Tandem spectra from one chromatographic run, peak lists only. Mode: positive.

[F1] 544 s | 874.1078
strong (>30%): 874.1064
medium (5-30%): 117.0886 175.1351 871.1329 871.6324 872.1360 872.5976
weak (<5%): 88.0539 215.1308 258.1647 291.2149 325.2232 337.1084 342.9350 621.4396 822.9041 862.6466 866.4276 869.5762 870.5993 871.0464 872.5261

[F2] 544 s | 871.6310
strong (>30%): 99.0791 175.1370 365.1330 871.6425
medium (5-30%): 95.0843 117.0910 159.1400 187.1253 233.1740 313.1991 337.1051 380.2523 505.3373 545.3822 669.3937 785.5093 787.0157 795.5504 868.6985 869.5756 869.6590 870.1053

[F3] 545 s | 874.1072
strong (>30%): 874.1054
medium (5-30%): 117.0912 871.1328 871.6200 872.1326 872.5782
weak (<5%): 115.0735 175.1284 215.1441 233.1765 244.1716 255.1558 291.2156 302.2175 306.2088 313.2020 325.2195 337.1054 447.2963 603.4081 738.5073 870.6243

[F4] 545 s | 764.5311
strong (>30%): 764.5334
medium (5-30%): 87.0432 99.0812 117.0899 344.9003 351.7286 363.9286 429.2765 438.2828 467.3177 496.3399 563.3818 679.4564 737.5104 761.5647 762.2084 762.5425 762.8705
weak (<5%): 337.1133 389.2460 467.8193 761.8599

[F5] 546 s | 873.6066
strong (>30%): 873.6041
medium (5-30%): 871.1277 871.6281
weak (<5%): 81.0322 87.0449 99.0798 115.0757 117.0898 175.1327 186.1273 215.1493 233.1735 273.1822 445.2733 487.3358 563.3737 737.5021 795.5401 853.5914 870.1148 870.6325 871.5222

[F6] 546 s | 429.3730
strong (>30%): 165.0940 427.3042 429.3700
medium (5-30%): 85.1031 90.9699 96.0829 149.0922 153.0118 163.0770 164.0828 164.1172 167.1802 179.1050 191.1489 193.1937 203.1067 205.1248 219.1411 225.0504 242.2835 427.0798 427.2504

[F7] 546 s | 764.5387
strong (>30%): 764.5314
medium (5-30%): 87.0429 99.0824 101.0721 117.0914 186.1266 305.8732 438.3043 563.3759 757.5314 761.8535 762.5264 762.8694
weak (<5%): 81.0320 175.1359 233.1721 380.2433 389.2509 409.7704 555.3810 755.8890 762.1968

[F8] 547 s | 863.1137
strong (>30%): 117.0908 175.1315 233.1741 244.1667
medium (5-30%): 81.0285 87.0447 99.0797 101.0951 115.0741 118.0949 159.1374 186.1255 215.1461 234.1780 273.1877 291.2208 302.2112 302.7082 389.2744 476.3351 503.3233 859.5779

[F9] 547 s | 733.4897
strong (>30%): 733.4924
medium (5-30%): 81.0289 87.0433 99.0808 137.1122 157.1236 158.1281 175.1351 206.1408 215.1549 235.1564 253.8482 264.1906 389.2664 487.3189 730.4852 731.0139 731.5035 731.5566
weak (<5%): 131.0689 273.2171 313.1923

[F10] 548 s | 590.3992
strong (>30%): 587.5498 588.5532 590.4030
medium (5-30%): 175.1323 186.1281 587.4494
weak (<5%): 137.0986 588.3680 588.8876

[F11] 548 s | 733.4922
strong (>30%): 731.5104 733.4932
medium (5-30%): 81.0292 87.0429 99.0777 157.1243 206.1381 235.1648 264.1828 487.3172 718.4690 730.5273 731.0092
weak (<5%): 81.0708 115.0777 117.0915 238.1364 298.8737 337.1031 563.3842 689.4425 689.4997

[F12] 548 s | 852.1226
strong (>30%): 101.0977 115.0744 117.0911 175.1343 233.1751 262.1967 291.2167 805.5414
medium (5-30%): 87.0429 99.0793 146.1119 157.1183 166.1286 204.1539 337.1116 349.2608 407.2940 686.4594 808.0042 848.6126 850.5543 850.6049

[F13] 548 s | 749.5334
strong (>30%): 81.0312 108.0862 115.0761 117.0896 157.1232 166.1301 175.1338 186.1268 215.1444 233.1730 244.1618 505.3415 747.4961
medium (5-30%): 87.0450 99.0801 137.1081 215.1589 234.8347 273.1892 291.2183 563.3760 745.8573

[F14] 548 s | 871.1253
strong (>30%): 871.1288
medium (5-30%): 81.0332 99.0807 115.0750 117.0933 157.1236 175.1332 244.1644 273.1848 302.2096 331.2195 360.2519 365.1332 447.3050 621.4113 680.4689 737.5067 786.0298 795.5477 862.6144 868.6450 869.1344

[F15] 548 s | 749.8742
strong (>30%): 99.0822 115.0763 117.0917 137.1092 157.1233 166.1297 175.1327 233.1768
medium (5-30%): 87.0442 108.0870 195.1526 235.1602 244.1638 291.2238 331.2122 427.8013 447.2840 514.3699 563.3777 621.4233 746.1915 747.4720

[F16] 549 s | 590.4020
strong (>30%): 310.3138 587.5486 588.5594 590.4033
medium (5-30%): 117.0925 142.9424 186.1223 187.9998 248.0149 267.1791 337.2701 389.2446 400.2775 588.8813
weak (<5%): 81.0314 215.1469 222.2242 313.2730 565.3791 572.5986 575.4711 583.3918

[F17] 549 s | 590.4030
strong (>30%): 587.5496 588.5510 590.3995
medium (5-30%): 175.1346 186.1236 310.3075 588.3847 588.8960
weak (<5%): 117.0882 244.1815 247.8302 302.2274 575.5037 587.0259

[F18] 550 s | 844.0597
strong (>30%): 841.5785 844.0598
medium (5-30%): 87.0435 337.1065 820.5498 841.0842 841.2426 841.9230 842.0869 842.2570
weak (<5%): 175.1318 203.1265 233.1722 792.0721 821.0595 839.9355 840.2540 840.5822 840.8849 840.9285 841.0185 841.9944

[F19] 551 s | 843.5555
strong (>30%): 841.5813 843.5540
medium (5-30%): 87.0444 820.5492 821.0582 841.0782
weak (<5%): 88.0482 200.1183 203.1284 337.1017 678.6094 791.5316 797.5591 821.5848 822.5415 840.2501 840.5955 840.8997 840.9950 841.2493 841.8744 841.9263

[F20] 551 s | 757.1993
strong (>30%): 81.0304 87.0446 99.0793 117.0901 137.1048 157.1233 175.1340 186.1239 233.1752 267.1784 305.8699 331.2209 389.2495 438.2872 447.2947 467.3120 496.8326 505.3354 554.3655 621.4197 679.4623 737.5047

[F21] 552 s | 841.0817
strong (>30%): 87.0444 337.1045 820.5600 821.0532 821.5576 841.0715
medium (5-30%): 99.0765 145.0869 175.1325 203.1225 313.1956 316.2011 341.1959 457.2812 533.3344 756.9910 764.5494 836.7116 837.5872 838.6074 839.1218 839.2484

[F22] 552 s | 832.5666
strong (>30%): 87.0433 203.1283
medium (5-30%): 81.0320 99.0762 117.0889 145.0832 175.1327 189.1262 200.1226 215.1406 229.1431 233.1743 258.1612 300.2448 316.2072 360.2116 389.2467 663.5024 664.4913 668.6001 829.5962 829.6583

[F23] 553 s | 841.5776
strong (>30%): 87.0454 841.5805
medium (5-30%): 99.0805 117.0900 175.1330 203.1304 233.1782 258.1671 262.2522 325.2126 337.1036 365.1317 791.5295 797.5491 820.5464 821.0560 821.5605 838.5867 839.0957 839.5934 839.9283 840.0154

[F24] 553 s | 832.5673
strong (>30%): 87.0440 203.1249 258.1684
medium (5-30%): 81.0305 101.0978 117.0926 133.0849 157.1171 175.1333 186.1261 200.1199 206.1401 221.1389 229.1424 255.1518 266.8401 287.1870 337.0991 438.2945 661.4594 663.4921 829.5936

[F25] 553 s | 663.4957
strong (>30%): 663.4923
medium (5-30%): 99.0821 171.0195 175.1320 233.1783 286.8606 327.0776 365.1325 421.2686 422.2775 576.4532 592.6848 607.3895 623.1125 624.8013 660.4874 661.4388
weak (<5%): 95.0847 151.1059 306.8827 435.2879 576.3865

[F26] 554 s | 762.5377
strong (>30%): 87.0452 115.0758 157.1188 175.1317 762.5271
medium (5-30%): 99.0800 101.0968 117.0898 273.1608 331.2053 409.2706 447.2948 467.3155 467.8078 496.3268 525.8542 554.3612 621.4256 679.4568 737.4971 760.9012 761.0289

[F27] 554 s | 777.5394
strong (>30%): 777.5370
medium (5-30%): 87.0432 89.0588 101.0965 115.0766 157.1192 206.1330 244.1733 260.2446 264.1905 337.1151 340.7502 383.2634 410.2712 459.8164 467.8238 554.3632 564.3780 690.5438 737.5064 775.0557 775.5464

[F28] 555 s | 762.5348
strong (>30%): 87.0437 117.0924 157.1211 175.1323 206.1399 233.1773 264.1832 293.1966 389.2496 467.3074 496.3334 496.8349 505.3382 525.3536 563.3741 621.4207 679.4656 737.5022 756.8676 760.0371 760.5444 761.0330

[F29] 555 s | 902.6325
strong (>30%): 900.1436 902.6259
medium (5-30%): 81.0318 175.1364 197.1172 233.1866 298.8796 337.1086 554.4032 587.5514 679.4672 795.5429 815.0304 842.1453 851.6016 899.1202 899.5812 899.6812 900.4012 900.6539
weak (<5%): 87.0445 133.1070

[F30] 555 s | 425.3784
strong (>30%): 205.1942 217.1936 425.3816
medium (5-30%): 95.0862 109.0997 123.1178 149.1317 161.1313 165.0902 177.1632 180.9897 189.1592 203.1823 206.1960 207.1763 231.2101 237.0577 245.2280 257.2308 311.2745 329.2926 407.3630

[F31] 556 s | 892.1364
strong (>30%): 117.0893 175.1328 244.1654
medium (5-30%): 81.0325 87.0455 118.0956 186.1255 188.9052 215.1477 291.2208 302.2104 360.9491 365.1353 390.2529 505.3345 677.4369 679.4552 737.4613 840.9130 888.5964 889.6350 889.6766

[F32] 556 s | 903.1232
strong (>30%): 903.1266
medium (5-30%): 337.0988 900.1447 900.6423 901.1384 901.6223
weak (<5%): 99.0819 117.0881 175.1369 233.1712 365.1347 422.3573 505.3503 563.3728 587.5471 734.5471 735.4625 737.5043 899.5717 899.6136 899.6708 899.9482

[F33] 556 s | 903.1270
strong (>30%): 903.1308
medium (5-30%): 117.0921 899.6162 899.6682 900.1469 900.6536 901.1604 901.6110
weak (<5%): 157.9665 175.1320 195.1543 231.1663 233.0792 273.1896 313.1990 337.1071 621.4124 734.5332 735.4572 737.4935 796.5560 899.5683

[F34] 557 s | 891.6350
strong (>30%): 115.0741 117.0912 175.1338 215.1458 233.1769 302.2104 888.1121 889.6657
medium (5-30%): 81.0311 87.0450 157.1243 186.1258 244.1701 273.1880 291.2274 302.7157 337.0977 387.2407 590.0109 776.5188 887.6046 888.5961

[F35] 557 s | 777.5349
strong (>30%): 777.5344
medium (5-30%): 87.0425 117.0909 157.1283 175.1305 206.1375 215.1651 233.1708 331.2581 361.2518 379.2029 380.2456 428.2962 524.8410 525.3721 603.4564 761.0217 773.5063 773.8656 775.0029 775.0506 775.5665

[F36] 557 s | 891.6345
strong (>30%): 87.0454 117.0905 175.1334 186.1255 233.1750 244.1664 273.1911 889.6589
medium (5-30%): 81.0299 115.0777 215.1484 291.2059 302.2149 331.2285 337.1000 621.4158 679.4506 795.5309 853.5814 887.6094 888.0972 888.6044

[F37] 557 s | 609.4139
strong (>30%): 609.4136
medium (5-30%): 81.0307 117.0901 149.1370 175.1375 186.1236 215.1415 247.8297
weak (<5%): 119.0960 157.0967 254.1811 267.1799 274.1894 287.1577 291.2098 301.7015 312.2669 337.1088 357.2926 386.7127 596.9792 606.4321

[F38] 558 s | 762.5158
strong (>30%): 762.5168
medium (5-30%): 87.0441 99.0807 117.0911 175.1349 305.8774 371.2471 389.2487 438.2891 447.2967 467.3057 467.8039 496.3302 505.3384 554.3719 621.4276 679.4648 737.5020 739.5115 758.5210 760.0345 760.5356

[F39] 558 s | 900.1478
strong (>30%): 233.1770 895.7115 900.1485
medium (5-30%): 81.0307 99.0816 117.0910 175.1352 204.1566 215.1428 337.0985 371.2338 389.2475 414.2563 506.3452 563.3694 622.4409 679.4590 814.5244 842.2892 896.7062 897.6497 897.7023

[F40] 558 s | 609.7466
strong (>30%): 609.7526
medium (5-30%): 81.0305 146.1132 175.1314 186.1257 244.1680 305.8766 326.8030 340.2802 545.3577
weak (<5%): 100.0826 108.0864 117.0882 157.1317 164.1105 175.0710 267.1804 412.3715 487.3213 496.3421 561.3485 607.1082

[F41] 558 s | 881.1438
strong (>30%): 108.0853 117.0913 175.1330 204.1543 233.1746 877.6683 878.9551 879.5750
medium (5-30%): 99.0826 115.0773 137.1133 217.1042 337.1048 349.2820 378.2811 436.3249 496.3349 525.4346 822.2332 878.5901 879.1036 879.2963

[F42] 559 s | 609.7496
strong (>30%): 609.7480
medium (5-30%): 117.0915 175.1333
weak (<5%): 81.0316 87.0429 99.0799 149.1308 186.1246 189.1597 215.1455 273.1862 287.1702 294.2459 302.2133 308.2950 403.2773 438.7870 525.3455 607.3477 608.0831

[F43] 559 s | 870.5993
strong (>30%): 87.0447 692.6534 710.6700 711.6711 850.0713 870.6063
medium (5-30%): 81.0330 117.0904 229.1468 263.2603 280.2641 298.2704 409.2689 674.6401 693.6689 764.1852 764.8546 785.5211 849.5829 850.5742 851.0775 867.6272

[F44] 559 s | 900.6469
strong (>30%): 117.0924 175.1324 896.7056 900.6514
medium (5-30%): 99.0786 203.1278 215.1486 233.1757 291.2212 331.2076 337.1027 447.2991 505.3385 563.3779 621.4150 679.4714 735.4797 737.5171 795.5515 841.9186 897.6276 898.1458

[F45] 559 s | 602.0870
strong (>30%): 99.0811 117.0928 175.1288 186.1251 233.1787 247.8351 248.1734 261.1088 273.1862 287.1846 291.2135 427.9641 447.2859 554.3777 563.3741 599.0804
medium (5-30%): 115.0761 147.0601 261.1717 267.8560 599.4056 599.4618

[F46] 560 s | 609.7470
strong (>30%): 609.7510
medium (5-30%): 81.0318 117.0928 186.1217 247.8297
weak (<5%): 99.0792 175.1341 228.8008 228.8299 244.1689 248.1677 267.1634 389.2476 438.2996 447.2920 505.3393 564.2692 606.3768 606.4171 607.0956 607.4200

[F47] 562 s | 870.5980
strong (>30%): 87.0454 710.6570 849.5736 850.0727 870.6032
medium (5-30%): 117.0924 203.1294 263.2335 280.2597 337.1123 365.1355 366.1352 371.2312 475.2810 641.9318 692.6481 711.6660 785.5004 786.0142 850.5900 867.6199 868.6292

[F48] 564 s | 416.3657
strong (>30%): 151.0769 416.3654
medium (5-30%): 150.0679 152.0802 191.1042
weak (<5%): 123.0755 137.0603 178.0918 192.1107

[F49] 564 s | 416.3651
strong (>30%): 151.0751 416.3651
medium (5-30%): 150.0666 152.0777 191.1079
weak (<5%): 80.9488 122.0800 164.0876 177.0901 190.9043 192.1078 205.1282 369.2120

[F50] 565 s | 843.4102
strong (>30%): 337.1069 662.6197 675.5009 676.4930 840.5972 841.5851
medium (5-30%): 87.0469 117.0924 260.2407 322.1947 670.4388 677.4952 678.4957 680.6195 681.6093 839.2059 840.2670 840.8825 840.9487 841.2762 841.5147 841.8127

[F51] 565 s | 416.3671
strong (>30%): 151.0742 416.3646
medium (5-30%): 101.0722 152.0806 163.0793 191.1085 371.0492
weak (<5%): 80.9481 121.0626 122.0722 129.0703 134.0624 150.0666 169.0696 173.0949 185.1121 190.0939 190.8812 192.1124 205.1050 359.2958 398.3120

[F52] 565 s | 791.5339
strong (>30%): 791.5314
medium (5-30%): 87.0443 99.0795 157.1212 201.0368 227.2105 233.1743 235.1617 324.2285 446.2457 690.4535 739.5167 768.5323 769.0690 787.0336 788.5526 789.0490 789.5570
weak (<5%): 115.0776 227.2005 294.7552 777.5505

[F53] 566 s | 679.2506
strong (>30%): 337.1041 365.1359
medium (5-30%): 338.1088 366.1402 677.4058 677.5211

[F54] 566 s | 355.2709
strong (>30%): 81.0682 115.0518 135.1173 161.1339 171.1198 189.1709 200.1554 203.1815 216.1419 241.1957 245.2284 247.1510 273.1367 291.0875 295.1368 301.2442 310.2935 327.0302 329.9049 339.3388 353.1464

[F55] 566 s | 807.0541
strong (>30%): 804.5763 807.0606
medium (5-30%): 87.0429 117.0898 126.0211 131.0871 157.1188 159.1408 175.1342 203.1255 206.1429 233.1746 292.2238 417.7775 727.4619 786.0330 787.5123 795.5535 803.5635 804.0814 805.0864 805.5270

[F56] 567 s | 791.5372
strong (>30%): 789.0569 789.5560 791.5307
medium (5-30%): 81.0307 87.0448 117.0926 157.1259 189.1304 190.9028 195.1449 235.1645 264.1838 293.7105 365.1392 768.5330
weak (<5%): 99.0798 177.1251 233.1799 273.1636 452.1142 534.5229 764.8547

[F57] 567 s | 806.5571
strong (>30%): 806.5599
medium (5-30%): 81.0315 117.0895 157.1229 175.1276 206.8839 241.0658 264.1830 802.9001 803.1996 803.6179 804.0823 804.4528 804.5784
weak (<5%): 206.1313 229.1579 365.1343 471.8222 492.7961 493.1510 790.2231 802.6045

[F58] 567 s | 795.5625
strong (>30%): 791.5323 792.0328 792.5452 793.4962
medium (5-30%): 81.0314 99.0778 101.0974 157.1214 177.1172 190.9049 206.1397 215.1677 233.1735 234.1783 293.2003 337.1077 747.4860 748.4883 791.6600 792.6956 793.0447 795.5545

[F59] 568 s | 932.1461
strong (>30%): 932.1418
medium (5-30%): 117.0893 273.1833 795.5410 880.2858 880.6044 929.1660 929.6597 930.1725 930.6288
weak (<5%): 79.0550 115.0817 157.1280 267.1759 408.7689 457.1258 609.9494 641.9506 844.5909 872.7549 902.6131 928.1403

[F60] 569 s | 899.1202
strong (>30%): 87.0438 879.1075 899.1243
medium (5-30%): 101.0945 117.0938 337.1066 341.2122 707.4537 841.5699 841.6348 841.9119 842.2475 842.5668 842.9174 878.5974 879.5870 880.0940 894.6974 895.7000 896.6392 896.6927 897.1523

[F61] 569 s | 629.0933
strong (>30%): 629.0999
medium (5-30%): 81.0312 87.0442 117.0897 186.1219 190.9006 215.1485 244.1703 247.8486 291.2056 321.3311 326.2198 380.2491 447.2896 466.3226 621.4197 627.4308
weak (<5%): 131.0882 253.1847 377.2440 627.1040 627.5527

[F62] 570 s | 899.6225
strong (>30%): 87.0450 878.5993 899.6271
medium (5-30%): 229.1457 233.1719 316.7052 399.2417 591.3752 841.5867 841.9253 842.2599 849.5706 850.0829 879.0988 880.0988 880.6232 895.6859 896.5919 896.6425 896.7100 897.1457 897.7084

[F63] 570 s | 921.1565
strong (>30%): 99.0812 117.0911 175.1320 215.1459 233.1760 244.1667 261.1651 273.1854 677.9698 789.9937 917.1334
medium (5-30%): 118.1000 186.1259 247.9312 291.2273 328.7511 331.7336 445.2849 448.3014 916.6223 917.6397 918.9651

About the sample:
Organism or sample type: Homo sapiens
Instrument: maXis
Preparation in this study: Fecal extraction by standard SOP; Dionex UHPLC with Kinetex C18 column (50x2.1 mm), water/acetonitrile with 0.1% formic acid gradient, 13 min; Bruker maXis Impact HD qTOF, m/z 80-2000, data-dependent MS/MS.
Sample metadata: material: feces
Study: Danone fermentation study
